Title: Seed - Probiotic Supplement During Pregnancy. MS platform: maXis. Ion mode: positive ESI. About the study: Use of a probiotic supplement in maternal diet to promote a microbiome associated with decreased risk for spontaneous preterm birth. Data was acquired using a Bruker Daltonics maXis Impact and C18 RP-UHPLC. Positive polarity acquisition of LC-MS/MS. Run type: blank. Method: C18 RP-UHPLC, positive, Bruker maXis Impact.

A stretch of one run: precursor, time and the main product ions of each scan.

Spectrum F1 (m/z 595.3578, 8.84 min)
465.2151 (3), 465.2484 (2), 466.2256 (3), 483.2316 (3), 539.2915 (15), 540.2999 (4), 592.4460 (3), 593.3422 (10), 593.4500 (3), 595.3579 (100)

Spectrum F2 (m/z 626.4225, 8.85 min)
479.0049 (4), 540.0158 (4), 541.0225 (10), 559.0384 (5), 603.4207 (5), 623.0462 (100), 623.4783 (4), 624.0500 (24), 624.4402 (4), 626.4246 (56)

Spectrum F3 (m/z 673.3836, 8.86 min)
407.2115 (2), 669.9634 (3), 670.4694 (100), 670.9709 (80), 671.4724 (34), 673.3845 (4)

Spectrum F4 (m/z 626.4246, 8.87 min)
457.0019 (4), 479.0009 (3), 541.0190 (16), 542.0192 (4), 559.0359 (3), 603.9233 (3), 623.0457 (100), 623.3690 (3), 624.0472 (26), 626.4238 (41)

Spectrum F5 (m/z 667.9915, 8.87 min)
311.2988 (95), 365.1443 (42), 407.2165 (60), 447.3045 (45), 505.3467 (53), 664.4462 (50), 665.3400 (65), 665.4359 (81), 665.5184 (100), 666.4408 (56)

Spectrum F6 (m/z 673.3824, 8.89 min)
407.2133 (5), 408.2201 (1), 669.9633 (14), 670.4688 (100), 670.9706 (79), 671.4728 (34), 673.3806 (6)

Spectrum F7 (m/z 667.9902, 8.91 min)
311.3004 (51), 365.1413 (26), 505.3370 (39), 619.4178 (37), 621.4391 (26), 658.0624 (27), 665.4357 (40), 665.5216 (100)

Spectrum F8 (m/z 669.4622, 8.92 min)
311.2984 (1), 459.3322 (1), 666.7617 (3), 667.0945 (3), 667.3992 (1), 667.4341 (2), 667.4903 (1), 667.9053 (1), 667.9604 (1), 669.4611 (100)

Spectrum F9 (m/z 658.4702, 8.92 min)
115.0769 (100), 311.1840 (18), 329.2004 (13), 369.2346 (13), 387.2426 (35), 389.2560 (13), 445.2880 (27), 447.2983 (14), 503.3323 (17), 561.3768 (13)

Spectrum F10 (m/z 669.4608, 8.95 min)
311.2990 (1), 387.2591 (1), 620.4177 (1), 666.4048 (1), 666.5253 (1), 666.7557 (1), 667.0917 (2), 667.4288 (1), 667.4935 (2), 669.4609 (100)

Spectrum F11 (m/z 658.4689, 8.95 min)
115.0761 (100), 117.0936 (24), 173.1187 (27), 305.1625 (23), 329.1991 (29), 387.2442 (55), 445.2884 (61), 655.4461 (87), 655.9429 (44), 656.4478 (39)

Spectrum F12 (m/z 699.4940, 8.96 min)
387.2578 (1), 389.2610 (1), 409.2749 (2), 438.2988 (2), 467.3204 (2), 496.3394 (2), 505.3426 (1), 696.4573 (1), 697.5034 (1), 699.4913 (100)

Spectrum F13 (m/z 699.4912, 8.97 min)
117.0930 (1), 389.2584 (1), 438.2990 (1), 438.7943 (1), 447.2974 (1), 467.3157 (1), 525.3630 (1), 695.9531 (1), 697.4714 (1), 699.4901 (100)

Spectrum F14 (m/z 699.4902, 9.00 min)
175.1348 (1), 438.2964 (1), 699.4896 (100)

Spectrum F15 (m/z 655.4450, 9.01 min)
115.0780 (2), 117.0914 (2), 337.1117 (6), 338.1152 (6), 632.4421 (7), 632.9438 (4), 652.4263 (3), 652.9453 (5), 653.4547 (3), 655.4446 (100)

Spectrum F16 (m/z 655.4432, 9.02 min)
337.1087 (5), 338.1127 (3), 339.1187 (2), 603.4073 (2), 632.4395 (6), 632.9465 (5), 633.4457 (4), 652.4511 (2), 653.4432 (4), 655.4443 (100)

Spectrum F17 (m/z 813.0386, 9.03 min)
133.0869 (2), 221.1349 (1), 700.4846 (1), 809.5428 (1), 810.5760 (1), 810.6208 (1), 811.5368 (3), 813.0358 (100)

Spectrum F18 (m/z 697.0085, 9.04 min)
117.0923 (100), 175.1359 (53), 313.2079 (53), 380.2545 (66), 389.2607 (90), 438.2880 (54), 505.3468 (54), 693.4614 (79), 694.4839 (66), 695.4557 (63)

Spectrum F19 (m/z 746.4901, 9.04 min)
133.0876 (3), 337.1046 (6), 568.5081 (3), 698.4775 (8), 698.9765 (11), 699.4964 (3), 743.5078 (4), 744.4958 (5), 744.5370 (7), 746.4941 (100)

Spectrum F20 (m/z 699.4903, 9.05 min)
698.4841 (4), 698.9834 (3), 699.4901 (100)

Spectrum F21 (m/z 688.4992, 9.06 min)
117.0925 (100), 175.1356 (79), 313.2032 (42), 331.2137 (49), 389.2588 (89), 447.3004 (99), 505.3440 (78), 563.3852 (58), 621.4278 (58), 679.4709 (55)

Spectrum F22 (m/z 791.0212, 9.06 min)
99.0821 (1), 133.0887 (2), 177.1138 (1), 213.1141 (1), 337.1108 (1), 338.1145 (1), 365.1451 (1), 787.5758 (2), 788.5342 (1), 791.0232 (100)

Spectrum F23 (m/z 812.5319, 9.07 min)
117.0934 (1), 147.0804 (1), 449.3372 (1), 725.4838 (1), 760.7604 (1), 809.5187 (1), 809.6101 (2), 810.5329 (1), 810.6049 (1), 812.5334 (100)

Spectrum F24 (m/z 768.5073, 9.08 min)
89.0603 (1), 117.0927 (1), 133.0864 (1), 144.0788 (1), 337.1130 (1), 699.4916 (2), 699.9859 (1), 765.5057 (2), 765.5541 (1), 768.5077 (100)

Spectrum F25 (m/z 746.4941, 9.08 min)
260.2444 (1), 545.5280 (1), 698.4825 (4), 698.9806 (4), 699.4963 (1), 699.9965 (1), 743.5033 (3), 744.4697 (1), 744.5364 (1), 746.4933 (100)

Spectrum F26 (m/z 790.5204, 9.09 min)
89.0605 (1), 337.1108 (2), 365.1461 (1), 366.1489 (1), 419.2252 (1), 447.3353 (1), 787.5635 (2), 788.0474 (1), 788.5446 (1), 790.5208 (100)

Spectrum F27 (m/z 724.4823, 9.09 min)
593.3391 (2), 599.4423 (2), 621.3378 (2), 698.4896 (1), 698.9904 (1), 720.9782 (1), 721.4854 (3), 722.4731 (2), 722.5237 (1), 724.4807 (100)

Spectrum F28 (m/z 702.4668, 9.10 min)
698.4786 (2), 698.9836 (21), 699.4886 (100), 699.9909 (80), 700.4934 (35), 702.4672 (10)

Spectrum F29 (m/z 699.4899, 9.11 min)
117.0930 (1), 380.2501 (1), 389.2541 (1), 409.2771 (1), 447.3041 (1), 699.4893 (100)

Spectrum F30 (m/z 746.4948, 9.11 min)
133.0866 (2), 337.1042 (1), 683.9320 (1), 698.4871 (1), 698.9808 (2), 699.4805 (1), 743.5109 (1), 744.4875 (1), 744.5438 (1), 746.4941 (100)

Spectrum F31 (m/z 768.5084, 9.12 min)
89.0604 (1), 133.0880 (1), 397.3940 (1), 599.4397 (5), 600.4384 (2), 601.4512 (1), 765.0312 (1), 765.5357 (2), 766.5201 (1), 768.5077 (100)

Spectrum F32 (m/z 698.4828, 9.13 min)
175.1375 (1), 380.2560 (1), 409.2744 (1), 438.2966 (1), 467.3163 (1), 496.3395 (1), 525.8585 (1), 554.3847 (1), 695.4769 (1), 698.4830 (100)

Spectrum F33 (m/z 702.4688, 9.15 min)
365.1406 (2), 380.2536 (2), 409.2759 (2), 438.2885 (2), 698.4844 (3), 698.9856 (75), 699.4874 (84), 699.9899 (55), 700.4933 (24), 702.4661 (100)

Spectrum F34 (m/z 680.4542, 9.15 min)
337.1103 (9), 338.1135 (2), 365.1418 (20), 366.1439 (5), 661.9719 (2), 677.3931 (1), 677.4594 (13), 677.9612 (9), 678.4638 (6), 680.4534 (100)

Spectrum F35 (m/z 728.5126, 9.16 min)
724.4826 (2), 724.9816 (25), 725.1660 (1), 725.4858 (18), 725.8447 (8), 725.9874 (5), 726.1810 (7), 726.5062 (4), 726.8470 (1), 728.5129 (100)

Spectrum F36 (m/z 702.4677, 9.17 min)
117.0936 (2), 175.1366 (2), 438.2896 (2), 438.7975 (1), 698.4834 (2), 698.9824 (24), 699.4896 (43), 699.9907 (29), 700.4899 (11), 702.4677 (100)

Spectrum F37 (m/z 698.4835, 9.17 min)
337.1115 (3), 380.2560 (3), 409.2754 (5), 438.2973 (5), 438.7985 (4), 467.3189 (3), 496.8383 (4), 525.3549 (3), 695.4885 (3), 698.4820 (100)

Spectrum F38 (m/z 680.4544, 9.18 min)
87.0456 (1), 133.0905 (1), 337.1102 (6), 365.1434 (13), 366.1458 (3), 661.4628 (3), 677.4649 (3), 677.9659 (3), 678.4703 (1), 680.4531 (100)

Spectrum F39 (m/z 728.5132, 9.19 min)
724.9835 (5), 725.4951 (5), 725.8447 (3), 725.9828 (1), 726.1808 (2), 726.5120 (1), 728.5127 (100)

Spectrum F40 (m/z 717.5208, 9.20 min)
117.0925 (100), 175.1360 (75), 233.1784 (53), 331.2169 (33), 389.2582 (91), 447.3010 (90), 505.3461 (63), 563.3909 (59), 621.4320 (42), 679.4728 (52)

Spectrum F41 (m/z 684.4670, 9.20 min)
661.4631 (7), 661.9717 (3), 662.4693 (4), 662.9672 (2), 680.4473 (3), 680.9547 (49), 681.4565 (37), 681.9600 (9), 682.4550 (6), 684.4659 (100)

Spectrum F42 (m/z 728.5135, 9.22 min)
724.9830 (1), 725.5089 (2), 725.8458 (2), 726.1794 (2), 726.5141 (1), 728.5131 (100)

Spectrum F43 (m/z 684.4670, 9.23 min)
313.2053 (2), 661.4668 (6), 661.9650 (3), 662.4588 (2), 680.4481 (2), 680.9561 (54), 681.4582 (47), 681.9626 (12), 682.4620 (6), 684.4676 (100)

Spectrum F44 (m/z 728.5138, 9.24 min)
337.1111 (1), 725.5139 (2), 725.8487 (1), 726.1783 (1), 726.5151 (1), 728.5136 (100)

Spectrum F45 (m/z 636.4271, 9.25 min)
283.2738 (1), 325.2043 (2), 333.2103 (2), 334.2165 (1), 337.1127 (1), 633.1672 (1), 633.4448 (2), 634.1565 (1), 634.4677 (1), 636.4272 (100)

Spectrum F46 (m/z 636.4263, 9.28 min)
283.2708 (3), 311.2987 (4), 325.2004 (3), 337.1138 (5), 633.1656 (2), 633.4568 (7), 634.1586 (3), 634.4500 (4), 634.7507 (2), 636.4282 (100)

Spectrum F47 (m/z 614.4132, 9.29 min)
335.2384 (2), 612.3975 (2), 614.4118 (100)

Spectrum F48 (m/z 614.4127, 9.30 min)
184.8930 (3), 285.0225 (2), 355.0777 (3), 611.4293 (2), 611.9227 (2), 612.4943 (2), 614.4146 (100)

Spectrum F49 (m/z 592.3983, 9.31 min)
214.1192 (2), 335.2241 (2), 419.2245 (2), 589.4098 (6), 590.4218 (3), 592.3979 (100)

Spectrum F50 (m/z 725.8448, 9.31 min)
173.1186 (3), 175.1344 (2), 337.1112 (9), 338.1112 (3), 389.2597 (3), 447.3063 (3), 667.3524 (4), 723.4062 (27), 724.0134 (2), 725.8455 (100)

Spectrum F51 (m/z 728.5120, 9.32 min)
337.1132 (1), 724.8384 (1), 725.4329 (1), 725.5104 (15), 725.8458 (17), 726.1812 (13), 726.5115 (7), 726.8464 (2), 727.0059 (2), 728.5116 (100)

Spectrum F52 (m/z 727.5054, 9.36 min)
337.1058 (2), 568.5078 (1), 706.8343 (1), 724.4149 (1), 724.5190 (2), 724.8405 (5), 725.1731 (4), 725.5102 (53), 725.8445 (70), 727.5047 (100)

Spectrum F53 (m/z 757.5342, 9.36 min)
365.1436 (1), 754.0057 (2), 754.5140 (1), 754.9903 (1), 755.5161 (1), 755.5730 (1), 757.5344 (100)

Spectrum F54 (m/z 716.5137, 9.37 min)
115.0764 (6), 409.2747 (4), 438.2967 (5), 496.3452 (4), 690.4811 (5), 690.9838 (4), 713.4885 (100), 713.9910 (83), 714.4897 (40), 714.9923 (11)

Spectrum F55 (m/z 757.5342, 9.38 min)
754.0076 (1), 755.5771 (1), 757.5352 (100)

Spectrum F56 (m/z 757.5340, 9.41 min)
756.5279 (2), 757.0296 (2), 757.5341 (100)

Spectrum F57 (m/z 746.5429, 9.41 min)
117.0923 (87), 175.1357 (67), 331.2153 (38), 389.2577 (87), 447.3009 (100), 505.3448 (82), 563.3884 (62), 621.4300 (60), 679.4764 (49), 737.5184 (46)

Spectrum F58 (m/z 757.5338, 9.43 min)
756.5256 (5), 757.0277 (4), 757.5339 (100)

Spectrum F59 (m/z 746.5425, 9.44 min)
117.0925 (82), 175.1350 (67), 233.1779 (38), 389.2575 (95), 447.3010 (100), 505.3439 (77), 563.3857 (67), 621.4301 (49), 679.4763 (48), 737.5183 (45)

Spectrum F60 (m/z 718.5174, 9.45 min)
262.2568 (75), 263.2604 (61), 380.2515 (67), 409.2730 (68), 438.2968 (74), 438.7985 (66), 467.3165 (100), 467.8214 (67), 496.3383 (61), 525.3619 (74)

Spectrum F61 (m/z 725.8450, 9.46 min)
175.1364 (1), 186.1255 (1), 337.1068 (2), 380.2563 (1), 467.3249 (1), 679.4822 (1), 722.4995 (3), 723.5118 (2), 723.9803 (1), 725.8441 (100)

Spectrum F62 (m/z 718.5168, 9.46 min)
117.0920 (65), 380.2529 (68), 389.2552 (58), 409.2738 (72), 438.2952 (91), 447.3024 (58), 467.3180 (100), 467.8189 (59), 496.3386 (73), 496.8392 (58)

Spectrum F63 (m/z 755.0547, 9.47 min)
117.0917 (66), 157.1072 (65), 175.1321 (54), 447.2998 (88), 505.3455 (100), 563.3890 (70), 621.4350 (73), 752.4987 (89), 753.0022 (70), 753.4914 (93)

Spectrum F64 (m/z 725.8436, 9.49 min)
117.0917 (1), 175.1378 (1), 337.1090 (1), 365.1552 (1), 447.3146 (1), 505.3438 (1), 722.5350 (1), 723.5093 (1), 723.9747 (1), 725.8437 (100)

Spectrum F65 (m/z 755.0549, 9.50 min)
115.0775 (81), 117.0910 (80), 337.1149 (63), 389.2555 (63), 447.3017 (100), 621.4297 (63), 679.4775 (72), 751.5179 (90), 752.5046 (82), 753.5397 (69)

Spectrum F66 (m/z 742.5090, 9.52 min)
115.0763 (21), 175.1351 (8), 387.2416 (11), 389.2584 (9), 445.2834 (9), 447.3010 (11), 503.3293 (9), 505.3430 (10), 561.3697 (10), 742.5108 (100)

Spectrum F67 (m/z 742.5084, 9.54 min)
115.0767 (6), 387.2430 (3), 389.2624 (3), 445.2842 (3), 503.3282 (3), 563.3857 (3), 619.4133 (3), 719.5074 (3), 720.0089 (4), 742.5087 (100)

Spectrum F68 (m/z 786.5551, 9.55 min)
175.1368 (1), 260.2421 (1), 337.1088 (1), 588.5541 (1), 783.5497 (2), 783.8926 (3), 784.2218 (3), 784.5531 (1), 784.8885 (1), 786.5552 (100)

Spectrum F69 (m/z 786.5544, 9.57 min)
243.2137 (1), 260.2406 (1), 570.5431 (1), 588.5425 (1), 783.5500 (1), 783.6071 (1), 783.8864 (1), 784.2181 (1), 784.5512 (1), 786.5543 (100)

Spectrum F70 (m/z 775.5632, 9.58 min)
117.0925 (89), 175.1352 (69), 233.1776 (46), 389.2576 (100), 447.3006 (97), 505.3433 (79), 563.3868 (72), 621.4302 (75), 679.4728 (70), 737.5173 (42)

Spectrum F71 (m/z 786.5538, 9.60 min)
783.8851 (1), 786.5536 (100)

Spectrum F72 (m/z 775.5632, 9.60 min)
117.0924 (85), 175.1351 (68), 186.1257 (32), 389.2576 (78), 447.3001 (100), 505.3430 (85), 563.3851 (60), 621.4296 (54), 679.4750 (46), 737.5173 (40)

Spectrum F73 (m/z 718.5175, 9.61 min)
371.2459 (40), 380.2505 (73), 409.2725 (86), 438.2950 (90), 447.2989 (45), 467.3170 (100), 467.8175 (56), 496.3349 (65), 525.3602 (51), 554.3781 (46)

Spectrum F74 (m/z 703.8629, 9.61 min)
115.0742 (36), 117.0923 (89), 157.1261 (25), 175.1348 (87), 233.1784 (29), 337.1083 (27), 355.0765 (49), 365.1431 (100), 366.1380 (29), 701.4667 (29)

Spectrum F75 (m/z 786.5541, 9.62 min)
785.5467 (6), 786.0483 (5), 786.5538 (100)

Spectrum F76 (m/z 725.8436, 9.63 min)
99.0808 (1), 115.0763 (1), 117.0938 (1), 175.1336 (1), 337.1107 (1), 438.2957 (1), 447.3012 (1), 505.3472 (1), 679.4734 (1), 725.8442 (100)

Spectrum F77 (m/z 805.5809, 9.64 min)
117.0922 (86), 175.1359 (66), 389.2584 (100), 447.2997 (99), 505.3454 (76), 563.3912 (63), 621.4264 (59), 802.9001 (55), 803.2366 (76), 803.5692 (74)

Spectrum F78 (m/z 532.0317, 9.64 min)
174.0737 (5), 175.0712 (5), 191.0243 (5), 203.0954 (4), 209.0371 (6), 249.0651 (5), 261.1495 (4), 307.1054 (5), 408.7861 (6), 532.0316 (100)

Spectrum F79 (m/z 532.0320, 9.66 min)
174.0733 (4), 191.0227 (3), 249.0646 (5), 307.1098 (5), 318.8014 (3), 363.7923 (6), 371.2442 (3), 381.8050 (4), 408.7969 (4), 532.0308 (100)

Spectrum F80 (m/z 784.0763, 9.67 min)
117.0914 (54), 175.1340 (40), 389.2577 (49), 447.3028 (74), 505.3416 (47), 563.3828 (46), 621.4272 (51), 725.5119 (74), 725.8426 (100), 726.1848 (66)

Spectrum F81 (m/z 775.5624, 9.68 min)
115.0766 (51), 117.0923 (99), 175.1347 (60), 389.2574 (87), 447.3012 (100), 505.3440 (77), 563.3858 (70), 621.4286 (62), 679.4727 (54), 737.5154 (46)

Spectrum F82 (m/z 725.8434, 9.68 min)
117.0915 (1), 175.1343 (1), 337.1129 (1), 380.2489 (1), 679.4725 (1), 725.8428 (100)

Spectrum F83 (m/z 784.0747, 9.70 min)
115.0764 (31), 117.0928 (29), 389.2579 (34), 447.3026 (38), 505.3452 (33), 563.3878 (33), 679.4750 (28), 725.5109 (100), 725.8389 (76), 726.1743 (70)

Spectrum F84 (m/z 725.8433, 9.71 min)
117.0927 (1), 175.1354 (1), 725.8428 (100)

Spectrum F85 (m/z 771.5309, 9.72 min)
115.0762 (11), 117.0922 (7), 175.1343 (7), 387.2385 (6), 389.2546 (8), 447.3002 (11), 505.3458 (7), 563.3842 (8), 621.4330 (7), 771.5300 (100)

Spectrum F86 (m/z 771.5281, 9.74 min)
115.0765 (5), 117.0921 (3), 175.1351 (4), 389.2559 (5), 445.2855 (3), 447.3033 (5), 503.3307 (4), 505.3429 (5), 621.4269 (4), 771.5294 (100)

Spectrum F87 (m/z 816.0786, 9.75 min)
261.2266 (1), 337.1116 (1), 505.3441 (1), 634.5905 (3), 635.5922 (1), 652.5990 (1), 786.5541 (1), 787.0377 (1), 814.5658 (5), 816.0760 (100)

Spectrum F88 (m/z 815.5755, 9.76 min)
117.0924 (1), 634.5909 (1), 635.5851 (1), 679.4692 (1), 786.5521 (1), 815.5748 (100)

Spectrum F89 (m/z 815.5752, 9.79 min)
634.5853 (1), 635.5887 (1), 652.5979 (1), 653.6021 (1), 815.5745 (100)

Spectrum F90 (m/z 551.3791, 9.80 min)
251.0602 (2), 365.1499 (2), 445.2868 (2), 447.2892 (2), 505.3430 (2), 549.4241 (3), 551.3787 (100)

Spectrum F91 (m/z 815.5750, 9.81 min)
634.5880 (1), 815.5748 (100)

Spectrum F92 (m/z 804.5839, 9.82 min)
117.0924 (76), 175.1349 (62), 186.1265 (39), 389.2566 (82), 447.2996 (100), 505.3428 (83), 563.3859 (67), 621.4305 (63), 679.4729 (67), 737.5164 (50)

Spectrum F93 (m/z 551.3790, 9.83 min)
174.0734 (3), 204.0917 (1), 209.0366 (1), 247.0467 (2), 249.0673 (2), 251.0677 (1), 298.3463 (2), 365.1491 (1), 549.4170 (2), 551.3790 (100)

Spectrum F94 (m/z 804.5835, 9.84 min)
115.0764 (39), 117.0921 (85), 175.1349 (59), 389.2566 (82), 447.3001 (100), 505.3433 (80), 563.3859 (66), 621.4308 (64), 679.4719 (56), 737.5159 (51)

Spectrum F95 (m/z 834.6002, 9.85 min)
117.0923 (100), 175.1353 (75), 186.1259 (59), 389.2578 (71), 447.2993 (90), 505.3408 (78), 563.3867 (69), 621.4265 (55), 679.4724 (67), 737.5137 (48)

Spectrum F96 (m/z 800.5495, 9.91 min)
115.0763 (19), 117.0915 (22), 175.1346 (20), 389.2563 (32), 447.3003 (33), 505.3417 (24), 563.3857 (22), 621.4280 (23), 679.4699 (20), 800.5510 (100)

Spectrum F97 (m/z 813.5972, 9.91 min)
157.1241 (43), 175.1353 (73), 186.1241 (43), 447.2986 (79), 505.3435 (100), 563.3856 (85), 621.4274 (64), 679.4734 (60), 737.5264 (46), 810.5373 (49)

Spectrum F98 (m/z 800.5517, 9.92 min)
115.0768 (11), 117.0921 (13), 175.1353 (12), 389.2574 (17), 447.2991 (16), 505.3423 (15), 563.3843 (13), 621.4294 (13), 737.5150 (11), 800.5513 (100)

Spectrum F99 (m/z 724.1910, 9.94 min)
117.0918 (54), 157.1225 (28), 175.1348 (42), 233.1808 (26), 262.2552 (100), 447.3005 (29), 467.3137 (39), 496.3386 (42), 721.5072 (31), 722.4839 (57)

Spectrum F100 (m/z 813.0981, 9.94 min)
115.0774 (58), 117.0916 (69), 389.2561 (84), 447.3002 (63), 505.3397 (62), 563.3871 (100), 621.4243 (74), 679.4698 (64), 810.5901 (54), 811.5229 (84)
